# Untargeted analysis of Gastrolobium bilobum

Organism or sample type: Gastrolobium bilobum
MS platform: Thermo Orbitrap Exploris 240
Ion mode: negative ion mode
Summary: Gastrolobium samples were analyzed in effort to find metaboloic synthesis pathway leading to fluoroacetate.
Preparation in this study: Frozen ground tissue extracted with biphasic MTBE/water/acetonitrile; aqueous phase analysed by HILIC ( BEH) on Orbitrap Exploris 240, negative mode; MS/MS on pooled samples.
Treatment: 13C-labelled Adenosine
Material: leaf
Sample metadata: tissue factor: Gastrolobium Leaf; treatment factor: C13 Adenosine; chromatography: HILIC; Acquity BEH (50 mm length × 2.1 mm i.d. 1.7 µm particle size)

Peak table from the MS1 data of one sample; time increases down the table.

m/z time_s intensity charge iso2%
395.2441 10 2.3e5 1 -
195.1390 10 2.0e5 - -
372.3040 10 1.9e5 - -
329.1181 10 1.7e5 - -
528.0880 10 1.7e5 - -
189.9316 10 1.7e5 - -
596.3341 10 1.6e5 - -
530.0858 10 1.6e5 1 -
216.0878 10 1.5e5 - -
384.1645 10 1.4e5 - -
60.7801 10 1.4e5 - -
503.0663 10 1.4e5 - -
82.9719 10 1.3e5 - -
80.9168 10 1.3e5 - -
339.2000 10 1.2e5 - -
393.1965 10 1.2e5 - -
78.9188 10 1.0e5 - -
305.2156 10 9.3e4 - -
88.0040 10 8.2e4 - -
225.1497 10 8.1e4 - -
353.2012 10 7.9e4 - -
511.3279 10 7.7e4 - -
437.2564 10 7.7e4 - -
126.9051 10 7.1e4 - -
371.2592 10 6.0e4 - -
103.0037 10 5.5e4 - -
199.0068 10 5.1e4 - -
145.9309 10 4.7e4 - -
223.1340 10 6.1e5 1 -
536.9872 10 5.4e5 1 71
410.2911 10 3.5e5 1 -
403.3066 10 3.2e5 1 -
534.9892 10 2.5e5 1 -
355.1582 10 2.0e5 1 -
277.1843 10 2.0e5 - -
537.2934 10 1.7e5 - -
330.1711 10 1.6e5 - -
63.9926 10 1.6e5 - -
242.0822 10 1.5e5 - -
211.1340 10 1.4e5 - -
440.2235 10 1.4e5 - -
294.1347 10 1.4e5 - -
317.1396 10 1.2e5 - -
194.0822 10 1.1e5 - -
501.0685 10 1.0e5 - -
171.0663 10 9.6e4 - -
336.1204 10 9.3e4 - -
540.9827 10 7.9e4 - -
329.1774 10 7.7e4 - -
278.1397 10 6.4e4 - -
369.2091 10 6.3e4 - -
369.3011 10 6.0e4 - -
114.9340 10 5.6e4 - -
398.3276 10 4.4e5 - -
377.1971 10 3.8e5 1 42
297.2436 10 2.8e5 1 -
443.3132 10 2.5e5 1 -
285.9086 10 2.0e5 - -
564.0062 10 2.0e5 1 66
395.2917 10 1.8e5 1 -
400.2626 10 1.8e5 - -
457.2639 10 1.6e5 - -
393.2778 10 1.6e5 - -
396.3122 10 1.5e5 - -
280.1190 10 1.5e5 - -
280.1555 10 1.5e5 - -
265.1478 10 1.4e5 - -
685.2605 10 1.4e5 1 -
386.2835 10 1.2e5 - -
683.2622 10 1.2e5 - -
562.0081 10 1.1e5 - -
188.9419 10 1.0e5 - -
435.2812 10 9.0e4 - -
419.2034 10 8.9e4 - -
187.0976 10 7.6e4 - -
307.1664 10 6.0e4 - -
409.2236 10 5.4e4 - -
606.3405 10 5.1e4 - -
272.1869 10 4.6e4 - -
397.3070 11 2.5e5 - -
413.3014 11 2.3e5 1 -
341.1970 11 2.2e5 - -
309.2074 11 1.6e5 - -
355.1763 11 1.6e5 - -
433.2843 11 1.5e5 - -
165.0191 11 1.1e5 - -
311.1864 11 1.1e5 - -
239.9031 11 9.8e4 - -
117.9287 11 9.3e4 - -
295.1917 11 8.9e4 - -
102.9319 11 8.4e4 - -
317.1760 11 8.1e4 - -
301.1810 11 7.9e4 - -
251.1291 11 7.1e4 - -
158.9755 11 7.0e4 - -
366.3015 11 6.5e4 - -
325.2387 11 6.2e4 - -
391.8712 11 5.9e4 - -
275.1655 11 5.8e4 - -
166.0510 11 5.0e4 - -
415.3181 11 6.1e5 1 -
211.0976 11 4.0e5 - -
427.2816 11 3.7e5 1 -
325.1660 11 3.5e5 1 -
420.2889 11 3.1e5 - -
460.3033 11 2.7e5 - -
323.2229 11 1.6e5 - -
376.2624 11 1.5e5 - -
335.8911 11 1.5e5 - -
308.1503 11 1.4e5 - -
422.2859 11 1.4e5 - -
271.0824 11 1.4e5 - -
259.9550 11 1.4e5 - -
230.0282 11 1.2e5 - -
364.2856 11 1.2e5 - -
439.3066 11 1.1e5 - -
269.2124 11 1.1e5 - -
62.9854 11 8.1e4 - -
155.8742 11 7.8e4 - -
395.2071 11 6.2e4 - -
425.2535 11 5.7e4 - -
485.3488 11 5.7e4 - -
213.8799 11 5.4e4 - -
458.2889 11 4.7e4 - -
418.2732 11 5.3e5 - -
293.1509 11 2.7e5 - -
419.2763 11 2.6e5 - -
403.2812 11 2.2e5 - -
353.1611 11 1.6e5 - -
152.0354 11 1.4e5 - -
420.2704 11 1.4e5 - -
338.1362 11 9.8e4 - -
395.1753 11 6.2e4 - -
459.2023 11 5.8e4 - -
168.0303 11 5.3e4 - -
357.1558 11 5.1e4 - -
135.0121 11 4.8e4 - -
439.3794 11 4.8e4 - -
429.2964 11 6.1e5 1 -
138.0197 11 4.8e5 - -
501.2691 11 4.2e5 1 -
311.2228 11 3.6e5 1 -
411.3481 11 3.1e5 1 -
384.2149 11 2.4e5 1 -
297.1707 11 2.1e5 - -
281.1396 11 2.0e5 - -
165.0305 11 2.0e5 - -
444.2967 11 1.6e5 - -
220.0978 11 1.2e5 - -
455.2642 11 1.0e5 - -
224.1657 11 9.3e4 - -
385.2348 11 9.2e4 - -
399.1840 11 6.7e4 - -
231.9469 11 6.5e4 - -
371.2804 11 6.1e4 - -
267.1240 11 5.6e4 - -
267.9530 11 5.5e4 - -
369.1925 11 4.8e4 - -
295.1552 11 6.2e5 1 -
421.1420 11 6.0e5 1 27
385.2960 11 5.9e5 1 -
473.2828 11 5.4e5 1 -
238.0721 11 3.9e5 - -
283.1915 11 3.6e5 - -
325.2021 11 2.3e5 1 -
269.1759 11 2.2e5 - -
376.1877 11 2.1e5 - -
327.1812 11 2.0e5 - -
399.3224 11 2.0e5 - -
400.2709 11 2.0e5 - -
377.2291 11 1.9e5 - -
355.1913 11 1.9e5 - -
285.2436 11 1.5e5 - -
281.1759 11 1.4e5 - -
518.2589 11 1.4e5 - -
297.2074 11 1.4e5 - -
307.1552 11 1.3e5 - -
251.1653 11 1.2e5 - -
313.2751 11 1.1e5 - -
380.2808 11 1.1e5 - -
210.0773 11 9.5e4 - -
317.2123 11 9.0e4 - -
426.2867 11 8.8e4 - -
371.1533 11 8.7e4 - -
325.1296 11 8.6e4 - -
371.1705 11 8.2e4 - -
469.3173 11 8.1e4 - -
371.2439 11 7.3e4 - -
343.2493 11 7.0e4 - -
197.0203 11 6.7e4 - -
203.9367 11 6.3e4 - -
487.2490 11 5.9e4 - -
155.0713 11 5.6e4 - -
182.0459 11 5.3e4 - -
177.0557 11 5.1e4 - -
191.0715 11 4.6e4 - -
309.1708 11 5.7e5 1 -
425.3273 11 3.0e5 1 -
403.2083 11 2.6e5 - -
241.1446 11 2.6e5 - -
